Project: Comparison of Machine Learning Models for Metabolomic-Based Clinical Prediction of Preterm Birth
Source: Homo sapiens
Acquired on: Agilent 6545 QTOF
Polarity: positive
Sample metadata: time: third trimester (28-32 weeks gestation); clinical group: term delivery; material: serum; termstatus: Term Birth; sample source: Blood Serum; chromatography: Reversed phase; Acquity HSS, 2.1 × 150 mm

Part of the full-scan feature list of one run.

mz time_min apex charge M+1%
676.670 4.82 1.3e3 3 100
389.801 4.82 7.9e2 3 48
643.371 4.82 6.9e2 - -
318.163 4.82 9.6e2 - -
249.109 4.83 3.4e3 - -
895.014 4.83 1.4e3 - -
951.551 4.83 7.5e2 - -
698.905 4.83 7.1e2 - -
421.239 4.84 3.4e3 1 20
538.808 4.84 1.6e3 - -
886.010 4.84 1.4e3 1 61
613.338 4.84 1.3e3 1 28
215.125 4.84 1.2e3 - -
123.080 4.84 8.5e2 - -
95.085 4.84 6.9e2 - -
613.375 4.84 6.8e2 3 82
887.517 4.84 6.5e2 2 57
212.126 4.84 1.6e3 - -
958.573 4.84 1.5e3 - -
455.261 4.84 9.9e2 - -
201.111 4.84 7.9e2 - -
769.450 4.84 6.2e2 - -
749.447 4.84 6.0e2 - -
151.075 4.84 5.8e2 - -
788.466 4.85 2.2e3 - -
516.826 4.85 1.3e3 - -
941.544 4.85 1.2e3 2 99
997.077 4.85 8.9e2 2 125
754.439 4.85 7.8e2 - -
844.491 4.85 6.7e2 - -
902.021 4.85 6.4e2 2 115
297.179 4.85 6.2e2 - -
945.565 4.85 2.2e3 - -
951.050 4.85 1.3e3 - -
388.156 4.86 1.5e3 - -
461.292 4.86 1.4e3 2 69
469.277 4.86 1.1e3 1 31
483.776 4.86 7.3e2 - -
117.110 4.86 6.7e2 - -
687.415 4.86 6.6e2 - -
225.109 4.86 4.1e3 - -
172.133 4.86 1.8e3 - -
472.283 4.86 1.1e3 2 55
949.547 4.86 9.6e2 2 80
389.176 4.86 9.1e2 - -
837.483 4.86 7.9e2 2 76
517.327 4.86 7.6e2 - -
109.101 4.86 7.0e2 - -
998.081 4.86 7.0e2 - -
247.054 4.86 6.7e2 - -
355.210 4.86 6.7e2 - -
893.018 4.86 6.1e2 - -
655.733 4.86 6.0e2 - -
957.572 4.87 3.0e3 - -
847.507 4.87 2.1e3 - -
372.224 4.87 1.5e3 1 28
195.118 4.87 1.4e3 - -
525.302 4.87 1.3e3 1 29
317.156 4.87 1.2e3 - -
809.472 4.87 1.0e3 2 67
753.939 4.87 7.2e2 - -
135.091 4.87 6.2e2 - -
360.174 4.88 9.3e2 2 34
457.231 4.88 7.1e2 - -
704.418 4.88 6.3e2 - -
543.313 4.88 6.1e2 - -
352.164 4.89 1.6e3 1 24
572.360 4.89 1.1e3 - -
583.350 4.89 7.8e2 - -
865.006 4.89 6.8e2 1 68
257.135 4.89 6.1e2 - -
700.413 4.89 5.7e2 - -
691.412 4.90 9.1e2 1 65
315.137 4.90 9.1e2 - -
181.083 4.90 3.9e3 - -
900.530 4.90 9.6e2 1 66
948.550 4.90 7.7e2 - -
140.107 4.90 7.0e2 - -
998.583 4.90 6.4e2 - -
703.413 4.91 1.3e3 - -
594.844 4.91 1.2e3 - -
527.817 4.91 9.4e2 2 64
239.124 4.91 3.8e3 1 11
483.288 4.91 1.3e3 1 39
865.506 4.91 9.1e2 - -
899.533 4.92 1.3e3 - -
182.190 4.92 1.1e3 - -
182.087 4.92 7.9e2 - -
268.151 4.92 2.3e3 - -
539.313 4.92 1.2e3 - -
949.052 4.92 7.2e2 - -
639.386 4.92 6.8e2 2 42
657.379 4.92 6.6e2 - -
694.415 4.92 6.3e2 2 72
217.154 4.93 1.2e3 - -
340.177 4.93 1.1e3 2 31
297.093 4.93 6.3e2 - -
199.094 4.93 2.4e3 - -
594.343 4.93 1.7e3 1 34
486.189 4.93 7.2e2 2 52
706.414 4.94 8.8e2 - -
920.538 4.94 8.1e2 2 85
435.218 4.94 7.1e2 - -
656.884 4.94 5.9e2 1 54
705.412 4.95 2.1e3 2 67
178.086 4.95 9.8e2 - -
627.894 4.95 7.6e2 1 36
572.861 4.95 6.3e2 2 49
327.140 4.95 5.8e2 - -
649.876 4.95 1.7e3 2 86
140.095 4.96 9.0e2 - -
414.201 4.96 8.8e2 - -
169.086 4.96 8.0e2 - -
479.245 4.96 7.5e2 2 41
583.852 4.96 6.2e2 - -
279.180 4.96 1.0e3 - -
191.115 4.96 9.4e2 - -
109.064 4.97 8.0e2 - -
638.885 4.97 7.2e2 - -
760.945 4.97 1.7e3 - -
382.187 4.97 1.0e3 - -
465.265 4.98 1.9e3 1 23
213.146 4.98 1.1e3 - -
566.330 4.98 6.0e2 - -
165.088 4.98 1.0e3 - -
814.481 4.98 9.1e2 1 62
803.478 4.98 6.2e2 - -
179.064 4.99 3.4e3 1 14
750.451 4.99 6.6e2 2 53
816.480 5.00 2.0e3 - -
636.371 5.00 1.1e3 - -
683.425 5.00 6.5e2 - -
628.394 5.00 6.5e2 - -
501.258 5.00 9.1e2 - -
213.110 5.00 6.7e2 - -
231.122 5.01 1.6e3 - -
164.557 5.01 8.4e2 - -
204.103 5.01 7.1e2 - -
767.952 5.01 6.6e2 - -
196.094 5.01 6.4e2 - -
175.073 5.01 1.1e3 - -
207.098 5.02 1.8e3 - -
372.224 5.02 8.9e2 - -
880.516 5.02 6.9e2 - -
823.486 5.02 6.7e2 - -
858.504 5.02 6.7e2 - -
872.515 5.02 2.0e3 1 31
362.188 5.02 1.2e3 - -
761.948 5.02 7.8e2 - -
712.418 5.02 7.2e2 - -
991.580 5.03 6.1e2 - -
824.481 5.03 5.8e2 - -
879.520 5.03 7.5e2 2 75
747.438 5.03 6.7e2 1 67
761.448 5.04 1.9e3 - -
816.980 5.04 1.7e3 2 61
872.013 5.04 1.6e3 1 64
279.119 5.04 1.3e3 - -
219.062 5.04 6.0e2 - -
969.571 5.04 5.9e2 1 73
111.080 5.05 1.5e3 - -
235.093 5.05 1.8e3 - -
114.091 5.05 1.5e3 - -
181.083 5.05 1.1e3 - -
768.453 5.06 6.7e2 2 66
984.580 5.06 6.2e2 - -
925.547 5.07 6.8e2 1 73
361.182 5.07 1.4e3 - -
928.549 5.07 1.2e3 - -
219.098 5.07 6.9e2 - -
404.200 5.07 6.0e2 - -
401.176 5.08 1.3e3 - -
983.081 5.08 1.2e3 2 153
802.479 5.08 7.3e2 - -
241.104 5.08 2.7e3 - -
221.114 5.08 1.3e3 - -
251.184 5.09 1.8e3 - -
104.044 5.09 1.6e3 - -
150.089 5.09 1.5e3 - -
523.271 5.09 7.0e2 2 48
167.593 5.09 5.9e2 - -
879.019 5.09 5.8e2 - -
124.557 5.10 2.3e3 - -
177.088 5.10 1.7e3 - -
927.548 5.10 1.7e3 2 96
509.291 5.10 1.1e3 1 31
239.211 5.10 8.8e2 - -
359.166 5.10 7.5e2 - -
145.070 5.10 1.4e3 - -
392.232 5.10 1.0e3 - -
384.203 5.10 6.7e2 - -
935.547 5.10 6.3e2 2 57
335.137 5.11 1.4e3 - -
239.089 5.11 2.0e3 1 15
212.059 5.11 1.6e3 - -
241.067 5.11 1.4e3 - -
189.088 5.12 3.0e3 1 8
287.145 5.12 1.3e3 - -
934.552 5.12 7.1e2 - -
153.090 5.12 9.2e2 - -
